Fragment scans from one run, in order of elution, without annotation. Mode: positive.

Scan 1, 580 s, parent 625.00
m/z | Relative intensity
--- | ---
493.3125 | 999
427.2082 | 842
537.3386 | 460
522.2663 | 288
494.3167 | 262
428.2121 | 200
538.3416 | 131
478.2401 | 85
539.2821 | 80
523.2698 | 77
434.2148 | 73
515.2629 | 60
360.3621 | 58
495.3170 | 47
509.2868 | 46
123.0805 | 45
553.3124 | 41
133.0874 | 38
281.1541 | 37
429.2162 | 36
277.2164 | 34
91.0545 | 34
341.1754 | 31
359.2075 | 30

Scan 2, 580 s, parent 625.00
m/z | Relative intensity
--- | ---
537.3392 | 999
493.3130 | 774
427.2086 | 761
522.2676 | 343
538.3423 | 281
494.3166 | 204
428.2123 | 180
515.2625 | 131
539.2822 | 106
553.3134 | 90
523.2709 | 89
434.2147 | 67
478.2410 | 60
123.0805 | 54
539.3446 | 52
515.3554 | 50
566.2937 | 49
581.3639 | 46
133.0865 | 46
277.2169 | 45
360.3618 | 43
495.3179 | 39
509.2878 | 37
403.2349 | 37
429.2192 | 36
201.0464 | 35
91.0545 | 35
415.2111 | 34

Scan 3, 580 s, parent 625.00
m/z | Relative intensity
--- | ---
537.3392 | 999
427.2089 | 347
538.3426 | 289
493.3130 | 285
522.2670 | 236
515.2612 | 128
553.3135 | 88
581.3638 | 86
428.2126 | 80
539.2826 | 77
494.3169 | 74
523.2711 | 64
539.3438 | 54
566.2939 | 49
133.0870 | 49
515.3563 | 48
277.2170 | 40
478.2407 | 37
434.2152 | 35
123.0808 | 34
516.2656 | 33
403.2327 | 32

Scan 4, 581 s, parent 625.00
m/z | Relative intensity
--- | ---
537.3386 | 999
538.3420 | 291
427.2089 | 203
522.2665 | 198
581.3643 | 189
515.2611 | 136
493.3127 | 102
553.3122 | 90
539.2811 | 62
582.3669 | 55
566.2927 | 54
539.3444 | 51
523.2702 | 49
428.2127 | 49
515.3561 | 47
133.0869 | 45
277.2158 | 40
478.2405 | 39
516.2640 | 36
403.2329 | 34

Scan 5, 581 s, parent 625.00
m/z | Relative intensity
--- | ---
537.3385 | 999
581.3640 | 415
538.3419 | 278
522.2661 | 206
427.2083 | 190
515.2610 | 151
582.3677 | 133
553.3121 | 91
566.2927 | 88
478.2401 | 66
539.2817 | 60
133.0871 | 60
597.3389 | 54
523.2709 | 54
539.3440 | 52
515.3557 | 52
277.2159 | 47
428.2118 | 44
516.2648 | 42
493.3121 | 40
383.2035 | 40
301.1415 | 35
403.2333 | 34
123.0806 | 31

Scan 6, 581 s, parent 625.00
m/z | Relative intensity
--- | ---
537.3386 | 999
581.3646 | 996
427.2084 | 321
582.3679 | 308
538.3420 | 282
522.2663 | 254
515.2606 | 177
566.2932 | 144
383.2033 | 142
597.3384 | 131
478.2404 | 110
553.3130 | 96
539.2812 | 82
133.0869 | 79
428.2120 | 72
583.3705 | 69
523.2705 | 68
277.2156 | 67
559.3811 | 61
539.3445 | 51
515.3564 | 50
576.4091 | 47
516.2650 | 46
567.2977 | 44
301.1415 | 44
598.3425 | 41
312.3626 | 41
403.2334 | 39

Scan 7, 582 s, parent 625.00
m/z | Relative intensity
--- | ---
581.3652 | 999
537.3392 | 418
582.3688 | 321
427.2087 | 285
383.2035 | 235
522.2672 | 154
597.3392 | 126
566.2939 | 126
538.3422 | 118
515.2623 | 106
478.2409 | 89
428.2123 | 67
583.3704 | 65
133.0868 | 62
559.3824 | 59
539.2825 | 57
312.3622 | 56
277.2160 | 55
576.4097 | 48
384.2072 | 45
598.3431 | 41
523.2704 | 38
553.3129 | 38
567.2974 | 36
327.1420 | 35

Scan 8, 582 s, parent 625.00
m/z | Relative intensity
--- | ---
581.3648 | 999
383.2035 | 454
582.3682 | 315
427.2084 | 277
537.3392 | 174
597.3387 | 130
566.2932 | 110
522.2669 | 102
384.2069 | 81
478.2408 | 80
515.2614 | 80
312.3626 | 67
428.2118 | 65
583.3696 | 65
133.0869 | 64
559.3823 | 63
327.1410 | 62
277.2159 | 52
576.4092 | 51
539.2823 | 50
538.3416 | 49
598.3427 | 38
567.2968 | 33
581.6087 | 32

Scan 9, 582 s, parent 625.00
m/z | Relative intensity
--- | ---
383.2037 | 999
581.3651 | 990
582.3683 | 305
427.2088 | 301
384.2069 | 197
597.3391 | 131
327.1415 | 120
566.2935 | 114
478.2410 | 86
515.2619 | 82
312.3623 | 79
537.3386 | 77
428.2126 | 72
133.0867 | 70
522.2668 | 70
583.3703 | 67
277.2162 | 64
559.3815 | 63
576.4090 | 52
539.2827 | 50
620.4348 | 49
603.4077 | 40
598.3434 | 39
267.1216 | 38
281.1398 | 38
177.1123 | 34
567.2976 | 34
610.3204 | 34

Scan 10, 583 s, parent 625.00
m/z | Relative intensity
--- | ---
383.2043 | 999
581.3649 | 445
384.2073 | 237
427.2086 | 151
582.3686 | 140
327.1416 | 121
566.2935 | 65
597.3383 | 60
515.2619 | 52
620.4362 | 49
133.0870 | 47
478.2410 | 45
383.4017 | 45
312.3628 | 44
267.1208 | 43
277.2162 | 39
603.4088 | 38
281.1384 | 36
428.2125 | 36
385.2096 | 31

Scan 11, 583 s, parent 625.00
m/z | Relative intensity
--- | ---
383.2031 | 999
581.3647 | 192
384.2082 | 158
327.1411 | 125
427.2085 | 75
582.3680 | 59
267.1202 | 49
620.4365 | 45
566.2933 | 44
281.1369 | 37
133.0865 | 35
603.4082 | 34
515.2612 | 33

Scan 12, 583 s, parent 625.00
m/z | Relative intensity
--- | ---
383.2036 | 999
384.2073 | 163
327.1411 | 97
581.3644 | 54
267.1203 | 40

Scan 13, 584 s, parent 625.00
m/z | Relative intensity
--- | ---
383.2033 | 999
384.2073 | 173
327.1411 | 78
267.1204 | 35

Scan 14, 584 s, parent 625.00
m/z | Relative intensity
--- | ---
383.2036 | 999
384.2065 | 166
327.1411 | 68
267.1203 | 32

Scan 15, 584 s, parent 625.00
m/z | Relative intensity
--- | ---
383.2035 | 999
384.2069 | 169
327.1410 | 61

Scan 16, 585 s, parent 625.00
m/z | Relative intensity
--- | ---
383.2034 | 999
384.2076 | 185
327.1414 | 54

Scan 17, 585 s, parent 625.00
m/z | Relative intensity
--- | ---
383.2030 | 999
384.2065 | 166
327.1411 | 47
228.2324 | 31

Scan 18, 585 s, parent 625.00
m/z | Relative intensity
--- | ---
383.2038 | 999
228.2324 | 203
384.2068 | 202
522.2670 | 97
133.0867 | 82
327.1415 | 81
277.2165 | 61
177.1123 | 46
566.2933 | 42
610.3195 | 42
267.1208 | 37
383.4017 | 37
539.2831 | 32
229.2356 | 30
399.1782 | 30

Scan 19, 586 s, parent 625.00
m/z | Relative intensity
--- | ---
383.2033 | 999
228.2322 | 389
522.2668 | 223
384.2069 | 187
133.0865 | 185
566.2931 | 140
277.2162 | 125
177.1121 | 106
399.1786 | 82
610.3204 | 80
327.1414 | 76
89.0600 | 65
515.2622 | 62
539.2834 | 61
229.2357 | 58
523.2711 | 56
123.0804 | 51
321.2414 | 51
623.3059 | 50
427.2090 | 49
371.1628 | 48
279.0937 | 42
292.1917 | 41
175.0980 | 39
412.2420 | 39

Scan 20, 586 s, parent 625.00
m/z | Relative intensity
--- | ---
383.2032 | 999
228.2323 | 755
566.2927 | 518
522.2664 | 505
133.0867 | 474
277.2162 | 315
177.1119 | 277
399.1785 | 254
412.2422 | 185
515.2623 | 182
384.2067 | 180
371.1625 | 168
610.3197 | 165
567.2981 | 152
89.0596 | 150
427.2090 | 149
539.2823 | 146
434.2535 | 144
123.0807 | 143
321.2404 | 137
523.2709 | 131
623.3032 | 122
279.0931 | 120
229.2356 | 119
201.0472 | 118
292.1920 | 117

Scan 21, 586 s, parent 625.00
m/z | Relative intensity
--- | ---
566.2928 | 999
133.0868 | 753
228.2322 | 711
383.2034 | 626
522.2674 | 615
434.2552 | 514
277.2164 | 467
399.1780 | 443
177.1123 | 436
412.2415 | 433
515.2632 | 324
567.2974 | 286
371.1620 | 276
201.0464 | 264
427.2092 | 263
610.3204 | 259
123.0807 | 252
279.0939 | 250
89.0594 | 234
434.7565 | 230
601.3025 | 215
321.2411 | 211
456.2685 | 207

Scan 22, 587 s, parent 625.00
m/z | Relative intensity
--- | ---
566.2925 | 999
434.2554 | 820
133.0868 | 669
399.1776 | 428
412.2421 | 424
456.2680 | 398
277.2162 | 395
515.2608 | 385
177.1127 | 365
522.2661 | 364
434.7562 | 353
567.2964 | 300
610.3199 | 300
383.2035 | 285
228.2320 | 281
371.1624 | 266
427.2095 | 255
123.0808 | 255
89.0600 | 231
623.3040 | 202
279.0936 | 200
201.0462 | 199
601.3016 | 188
321.2409 | 182

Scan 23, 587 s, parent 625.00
m/z | Relative intensity
--- | ---
434.2550 | 999
566.2927 | 880
456.2683 | 724
133.0861 | 512
515.2615 | 471
434.7561 | 467
399.1782 | 398
610.3184 | 370
456.7696 | 350
412.2415 | 349
177.1122 | 310
277.2159 | 290
522.2676 | 281
567.2955 | 260
371.1624 | 257
478.2812 | 223
123.0805 | 222
427.2087 | 218
623.3036 | 215
89.0597 | 184
435.2592 | 182
431.2495 | 181
201.0468 | 177
292.1920 | 175

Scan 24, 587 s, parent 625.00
m/z | Relative intensity
--- | ---
434.2551 | 999
456.2674 | 994
566.2926 | 833
515.2603 | 538
478.2787 | 480
456.7697 | 472
610.3182 | 466
434.7561 | 437
133.0868 | 435
399.1783 | 370
371.1612 | 268
177.1125 | 246
567.2975 | 239
412.2416 | 225
277.2156 | 221
522.2669 | 214
123.0800 | 212
623.3041 | 210
427.2090 | 203
201.0465 | 198
457.2714 | 193
279.0935 | 182
478.7819 | 175
89.0595 | 170
435.2591 | 165
611.3218 | 154

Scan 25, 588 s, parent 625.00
m/z | Relative intensity
--- | ---
456.2679 | 999
434.2556 | 642
478.2791 | 605
566.2921 | 567
456.7698 | 456
515.2615 | 438
610.3199 | 408
133.0871 | 272
434.7563 | 259
478.7827 | 251
399.1796 | 211
371.1619 | 185
500.2936 | 179
123.0806 | 165
457.2710 | 164
623.3059 | 160
567.2968 | 157
177.1126 | 147
201.0464 | 146
427.2095 | 144
522.2689 | 144
279.0938 | 139
611.3232 | 134
277.2171 | 133
569.3141 | 131
292.1919 | 117
431.2482 | 116
601.3038 | 116

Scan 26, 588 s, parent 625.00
m/z | Relative intensity
--- | ---
456.2685 | 999
478.2794 | 925
456.7704 | 519
566.2933 | 482
434.2556 | 448
478.7835 | 436
610.3187 | 436
515.2615 | 414
500.2949 | 357
133.0871 | 242
371.1626 | 210
457.2714 | 184
500.7961 | 183
434.7566 | 180
623.3049 | 175
123.0806 | 167
399.1784 | 164
479.2826 | 162
611.3228 | 152
201.0471 | 149
279.0935 | 147
427.2102 | 144
567.2963 | 139
569.3144 | 138
177.1131 | 123
613.3367 | 121
539.2833 | 119
277.2161 | 117

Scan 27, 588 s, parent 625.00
m/z | Relative intensity
--- | ---
478.2792 | 999
456.2677 | 788
500.2943 | 554
478.7827 | 458
610.3191 | 426
515.2609 | 352
456.7703 | 323
566.2929 | 321
500.7964 | 256
434.2552 | 229
522.3060 | 213
133.0873 | 211
371.1622 | 193
479.2825 | 184
123.0805 | 164
279.0932 | 159
611.3231 | 150
623.3039 | 147
501.2997 | 144
613.3379 | 139
569.3132 | 133
457.2717 | 132
427.2100 | 130
201.0461 | 129
292.1921 | 112
399.1776 | 106
177.1128 | 105
365.1469 | 104

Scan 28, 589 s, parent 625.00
m/z | Relative intensity
--- | ---
478.2800 | 999
500.2946 | 778
456.2679 | 535
478.7831 | 444
610.3196 | 426
522.3065 | 387
515.2609 | 374
500.7957 | 360
566.2946 | 245
456.7698 | 236
371.1629 | 234
123.0809 | 191
501.2992 | 185
479.2841 | 171
201.0471 | 167
522.8096 | 165
133.0864 | 155
427.2090 | 152
623.3051 | 151
279.0933 | 149
611.3225 | 141
434.2564 | 134
613.3384 | 133
569.3119 | 123
457.2727 | 113
544.3204 | 109
523.3092 | 102
292.1918 | 100

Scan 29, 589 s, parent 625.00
m/z | Relative intensity
--- | ---
500.2945 | 999
478.2804 | 913
522.3062 | 636
515.2614 | 541
610.3188 | 515
500.7958 | 488
478.7836 | 415
456.2686 | 364
522.8098 | 335
371.1624 | 298
544.3209 | 262
566.2958 | 231
123.0809 | 230
133.0870 | 212
201.0466 | 208
427.2092 | 206
501.2989 | 205
279.0932 | 200
613.3383 | 179
623.3044 | 153
479.2835 | 152
456.7703 | 150
611.3220 | 150
317.2582 | 149
411.0933 | 145
523.3077 | 145
365.1458 | 136
292.1924 | 132

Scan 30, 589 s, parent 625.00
m/z | Relative intensity
--- | ---
500.2944 | 999
522.3045 | 922
515.2606 | 788
478.2799 | 626
500.7962 | 503
610.3185 | 479
544.3206 | 421
522.8090 | 411
371.1628 | 370
411.0929 | 297
478.7831 | 292
123.0804 | 274
279.0940 | 241
427.2092 | 239
317.2582 | 234
201.0465 | 227
501.2987 | 224
566.3234 | 222
544.8234 | 203
523.3101 | 192
456.2681 | 189
516.2652 | 183
623.3033 | 180
545.3231 | 170
365.1465 | 169
475.3034 | 160
611.3199 | 156
613.3335 | 154

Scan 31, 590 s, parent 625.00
m/z | Relative intensity
--- | ---
522.3042 | 999
515.2610 | 988
500.2947 | 789
544.3209 | 592
522.8099 | 470
371.1615 | 456
610.3203 | 440
411.0929 | 414
478.2805 | 330
500.7963 | 323
123.0803 | 312
317.2587 | 295
544.8224 | 269
516.2646 | 268
279.0940 | 263
201.0464 | 261
427.2074 | 242
545.3281 | 235
566.3372 | 223
501.2999 | 207
365.1469 | 206
523.3088 | 203
623.3052 | 179
475.3014 | 178
335.2685 | 157
478.7824 | 157
497.2753 | 155
611.3213 | 150

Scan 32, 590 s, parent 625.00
m/z | Relative intensity
--- | ---
515.2617 | 999
544.3212 | 601
522.3096 | 536
371.1622 | 488
411.0939 | 476
500.2941 | 453
522.2828 | 404
566.3303 | 400
123.0805 | 323
610.3212 | 311
544.8228 | 309
522.8085 | 308
522.2641 | 281
201.0469 | 275
279.0938 | 261
317.2579 | 260
516.2658 | 255
427.2103 | 251
365.1469 | 221
588.3466 | 218
545.3334 | 211
523.3109 | 177
500.7955 | 174
172.1699 | 170
497.2771 | 168
478.2829 | 167
623.3073 | 160
292.1930 | 155

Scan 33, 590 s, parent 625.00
m/z | Relative intensity
--- | ---
515.2614 | 999
522.2709 | 856
371.1614 | 627
544.3206 | 544
411.0926 | 529
566.3328 | 486
172.1695 | 440
123.0808 | 372
201.0465 | 331
279.0934 | 326
588.3467 | 310
427.2095 | 269
500.2944 | 256
365.1456 | 251
610.3180 | 246
544.8216 | 240
516.2662 | 237
523.2686 | 224
317.2576 | 202
545.3194 | 202
566.8345 | 196
522.3139 | 195
497.2720 | 191
475.3022 | 188
522.8089 | 187
121.1012 | 180
491.2962 | 179
487.3054 | 173

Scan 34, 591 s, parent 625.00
m/z | Relative intensity
--- | ---
522.2700 | 999
515.2617 | 784
172.1694 | 748
371.1618 | 739
411.0928 | 516
544.3210 | 419
566.3317 | 404
123.0806 | 379
279.0934 | 369
201.0473 | 365
588.3476 | 322
365.1460 | 304
427.2090 | 264
385.2543 | 252
523.2699 | 225
497.2736 | 221
254.2470 | 208
516.2658 | 203
469.3499 | 202
589.3588 | 191
475.3027 | 186
133.0869 | 185
489.3159 | 180
566.8349 | 178
415.2099 | 178
109.1015 | 178
610.3420 | 171
412.0931 | 169

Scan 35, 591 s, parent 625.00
m/z | Relative intensity
--- | ---
172.1696 | 999
522.2686 | 930
371.1620 | 911
515.2628 | 846
123.0807 | 515
201.0463 | 486
411.0925 | 478
279.0941 | 416
610.3596 | 359
588.3471 | 342
365.1458 | 339
427.2097 | 304
254.2482 | 302
475.3027 | 291
469.3509 | 288
544.3213 | 287
121.1011 | 256
385.2556 | 242
523.2728 | 238
95.0860 | 233
319.2233 | 225
415.2103 | 218
516.2661 | 218
610.3196 | 214
109.1012 | 213
107.0860 | 207
473.2891 | 207
566.3394 | 203

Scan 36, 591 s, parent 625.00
m/z | Relative intensity
--- | ---
371.1629 | 999
172.1695 | 905
515.2610 | 694
522.2667 | 563
123.0807 | 506
201.0469 | 468
279.0932 | 461
411.0937 | 416
475.3047 | 375
365.1460 | 374
469.3512 | 306
588.3483 | 274
427.2083 | 273
566.2955 | 262
254.2486 | 260
121.1007 | 253
497.2763 | 252
610.3619 | 251
109.1016 | 244
319.2240 | 230
531.3299 | 222
95.0856 | 204
431.2751 | 194
489.3179 | 193
623.3048 | 193
415.2117 | 189
547.3226 | 187
91.0544 | 184

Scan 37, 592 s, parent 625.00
m/z | Relative intensity
--- | ---
371.1620 | 999
172.1694 | 702
515.2616 | 687
123.0809 | 575
279.0940 | 524
201.0467 | 479
566.2935 | 460
475.3026 | 418
365.1456 | 418
411.0946 | 271
473.2874 | 264
427.2104 | 249
109.1017 | 245
319.2234 | 242
522.2651 | 237
121.1008 | 235
469.3495 | 234
431.2779 | 230
487.3083 | 222
95.0855 | 218
519.3231 | 209
489.3187 | 207
610.3610 | 204
119.0864 | 201
254.2477 | 194
419.2747 | 194
497.2722 | 190
503.3530 | 190

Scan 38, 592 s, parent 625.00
m/z | Relative intensity
--- | ---
371.1623 | 999
515.2616 | 661
566.2928 | 639
123.0803 | 561
201.0465 | 496
475.3023 | 482
279.0935 | 469
365.1456 | 373
172.1695 | 372
567.3014 | 258
427.2093 | 255
109.1009 | 242
95.0853 | 241
473.2829 | 233
121.0998 | 230
431.2780 | 230
503.3481 | 228
319.2227 | 221
91.0548 | 216
489.3184 | 208
487.3062 | 206
107.0851 | 199
133.1004 | 197
505.3115 | 195
417.2610 | 193
563.3506 | 185
517.3161 | 184
415.2995 | 183

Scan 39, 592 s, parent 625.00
m/z | Relative intensity
--- | ---
371.1624 | 999
566.2940 | 910
475.3036 | 566
123.0808 | 560
515.2613 | 506
201.0468 | 482
279.0932 | 464
365.1464 | 435
431.2749 | 283
567.2972 | 273
121.1005 | 266
95.0854 | 255
473.2866 | 251
109.1016 | 246
107.0850 | 237
319.2238 | 235
91.0542 | 230
489.3150 | 227
519.3292 | 224
589.3671 | 219
433.2585 | 219
84.9597 | 217
415.3000 | 216
429.2796 | 215
497.2735 | 211
119.0856 | 209
563.3562 | 205
427.2085 | 205

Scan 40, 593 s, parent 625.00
m/z | Relative intensity
--- | ---
371.1619 | 999
566.2930 | 919
123.0803 | 587
201.0458 | 529
279.0935 | 511
475.3029 | 496
515.2632 | 483
365.1462 | 408
429.2806 | 324
567.2978 | 307
503.3493 | 307
121.1009 | 282
109.1010 | 279
319.2227 | 248
107.0855 | 233
119.0860 | 230
473.2859 | 228
339.1586 | 226
433.2512 | 222
95.0854 | 216
489.3178 | 201
531.3251 | 200
610.3244 | 191
497.2758 | 190
91.0542 | 183
561.3361 | 182
519.3245 | 179
134.0976 | 178

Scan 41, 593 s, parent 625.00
m/z | Relative intensity
--- | ---
371.1617 | 999
566.2931 | 710
123.0800 | 507
201.0463 | 498
279.0930 | 480
475.3017 | 428
365.1457 | 420
429.2803 | 381
339.1581 | 377
610.3193 | 339
503.3484 | 303
515.2607 | 285
109.1015 | 249
121.1005 | 244
95.0859 | 244
431.2808 | 232
319.2230 | 213
84.9602 | 210
489.3174 | 208
107.0853 | 192
105.0701 | 190
567.2954 | 190
119.0853 | 180
427.2109 | 178
333.1419 | 177
459.3131 | 176
135.0805 | 170
433.2890 | 169

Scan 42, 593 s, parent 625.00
m/z | Relative intensity
--- | ---
371.1619 | 999
339.1578 | 680
123.0806 | 496
201.0467 | 433
279.0937 | 423
610.3204 | 421
365.1464 | 390
566.2925 | 379
475.3028 | 315
333.1429 | 275
503.3528 | 262
429.2767 | 238
545.3380 | 227
95.0859 | 209
109.1016 | 206
121.1002 | 203
431.2758 | 202
107.0862 | 200
515.2642 | 180
519.3256 | 178
105.0706 | 178
489.3141 | 178
561.3397 | 176
119.0856 | 175
531.3293 | 174
372.1670 | 166
84.9604 | 164
134.0981 | 161

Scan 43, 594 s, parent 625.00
m/z | Relative intensity
--- | ---
339.1573 | 999
371.1619 | 818
123.0805 | 507
201.0465 | 485
610.3200 | 458
279.0941 | 456
333.1405 | 396
365.1457 | 351
503.3510 | 277
475.3003 | 226
121.1007 | 224
95.0858 | 222
566.2940 | 212
429.2798 | 202
107.0855 | 180
611.3248 | 177
109.1014 | 171
545.3408 | 170
319.2240 | 165
119.0854 | 156
105.0705 | 153
431.2809 | 151
619.3895 | 151
133.0996 | 151
91.0545 | 150
519.3304 | 142
109.0661 | 141
372.1663 | 139

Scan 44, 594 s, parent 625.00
m/z | Relative intensity
--- | ---
339.1573 | 999
371.1623 | 563
333.1404 | 413
201.0463 | 353
279.0936 | 346
610.3200 | 331
123.0812 | 327
365.1443 | 230
503.3505 | 165
109.1014 | 153
142.9390 | 151
475.3039 | 142
121.1006 | 140
340.1609 | 135
95.0859 | 131
107.0855 | 124
119.0858 | 119
91.0538 | 115
473.2875 | 109
611.3220 | 108
519.3303 | 106
105.0699 | 106
431.2792 | 106
317.1649 | 101
319.2240 | 93
100.0761 | 92
278.2484 | 91
372.1668 | 90

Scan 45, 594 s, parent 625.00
m/z | Relative intensity
--- | ---
339.1573 | 999
371.1620 | 479
333.1404 | 436
279.0936 | 377
201.0464 | 356
123.0807 | 345
610.3204 | 242
365.1460 | 217
142.9392 | 145
109.1016 | 144
340.1606 | 140
121.1020 | 135
95.0852 | 127
119.0860 | 120
107.0860 | 113
105.0702 | 113
386.3776 | 113
91.0549 | 113
475.3026 | 111
473.2990 | 108
503.3518 | 107
278.2488 | 103
100.0758 | 100
317.1629 | 98
133.1010 | 95
124.0839 | 87
136.9221 | 84
372.1675 | 84

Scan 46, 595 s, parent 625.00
m/z | Relative intensity
--- | ---
339.1571 | 999
371.1623 | 417
333.1406 | 415
201.0464 | 365
279.0934 | 353
123.0805 | 304
365.1452 | 177
142.9384 | 141
340.1617 | 140
121.1005 | 137
109.1012 | 133
610.3213 | 127
119.0858 | 124
95.0856 | 121
91.0542 | 115
107.0852 | 114
386.3775 | 111
100.0762 | 111
133.0996 | 111
105.0702 | 110
317.1644 | 102
278.2477 | 98
228.2329 | 92
503.3521 | 92
135.0806 | 88
290.2489 | 88
136.9221 | 85
399.2685 | 84

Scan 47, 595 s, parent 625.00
m/z | Relative intensity
--- | ---
339.1574 | 999
371.1619 | 460
333.1408 | 414
201.0464 | 387
279.0930 | 342
123.0803 | 318
365.1453 | 172
228.2320 | 160
340.1618 | 135
109.1016 | 135
142.9382 | 129
121.1010 | 128
105.0699 | 119
91.0542 | 119
95.0854 | 118
119.0855 | 117
473.3037 | 114
386.3769 | 112
100.0757 | 111
133.1004 | 107
278.2473 | 104
304.2990 | 101
317.1648 | 98
107.0856 | 95
503.3534 | 91
290.2486 | 90
399.2701 | 86
135.0818 | 84

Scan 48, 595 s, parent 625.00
m/z | Relative intensity
--- | ---
339.1577 | 999
371.1623 | 595
279.0939 | 410
333.1404 | 406
201.0465 | 393
123.0806 | 302
228.2328 | 285
365.1451 | 205
324.3266 | 162
142.9389 | 146
121.1013 | 135
119.0856 | 132
340.1608 | 128
473.3079 | 127
107.0859 | 127
95.0861 | 125
91.0545 | 120
109.1016 | 118
105.0703 | 115
278.2482 | 111
399.2704 | 106
133.0998 | 105
372.1668 | 102
100.0756 | 101
317.1635 | 99
109.0658 | 95
290.2480 | 91
98.9846 | 90

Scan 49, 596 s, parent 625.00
m/z | Relative intensity
--- | ---
339.1570 | 999
371.1619 | 710
333.1404 | 412
201.0465 | 396
279.0930 | 362
324.3256 | 335
123.0801 | 327
228.2321 | 306
365.1451 | 295
121.1016 | 148
109.1009 | 144
95.0858 | 138
142.9382 | 137
119.0864 | 125
278.2477 | 124
91.0546 | 122
473.3084 | 122
340.1608 | 120
133.0985 | 119
372.1659 | 119
107.0860 | 113
100.0762 | 112
327.2495 | 111
105.0696 | 110
311.2943 | 109
317.1648 | 108
409.2653 | 101
406.1714 | 100

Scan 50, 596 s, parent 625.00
m/z | Relative intensity
--- | ---
339.1577 | 999
371.1628 | 940
324.3262 | 538
201.0464 | 426
365.1452 | 400
279.0935 | 397
333.1403 | 383
228.2323 | 337
123.0803 | 336
311.2949 | 177
372.1661 | 167
109.1016 | 153
121.1009 | 144
406.1736 | 144
119.0860 | 144
424.1459 | 144
278.2486 | 142
340.1606 | 136
142.9387 | 133
95.0860 | 131
91.0542 | 121
105.0703 | 117
107.0857 | 117
100.0763 | 116
409.2657 | 110
133.0997 | 108
390.1969 | 106
327.2493 | 104

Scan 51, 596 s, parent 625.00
m/z | Relative intensity
--- | ---
371.1619 | 999
339.1574 | 877
324.3258 | 511
365.1449 | 407
201.0459 | 377
279.0933 | 366
333.1402 | 332
123.0806 | 315
228.2322 | 239
372.1664 | 177
424.1444 | 157
406.1720 | 154
311.2938 | 145
121.1012 | 127
119.0856 | 125
142.9386 | 125
409.2634 | 123
278.2476 | 123
95.0857 | 118
109.1010 | 111
100.0766 | 107
91.0545 | 105
290.2490 | 103
133.0989 | 103
563.3582 | 102
390.1941 | 101
473.3072 | 98
105.0698 | 97

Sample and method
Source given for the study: cover crops
Method: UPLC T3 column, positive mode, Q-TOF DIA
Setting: hydroponic
Material: root exudate
Dataset: CoverCrop RootExudates LCMS/MS DIA
Tags: cover crops, root exudates
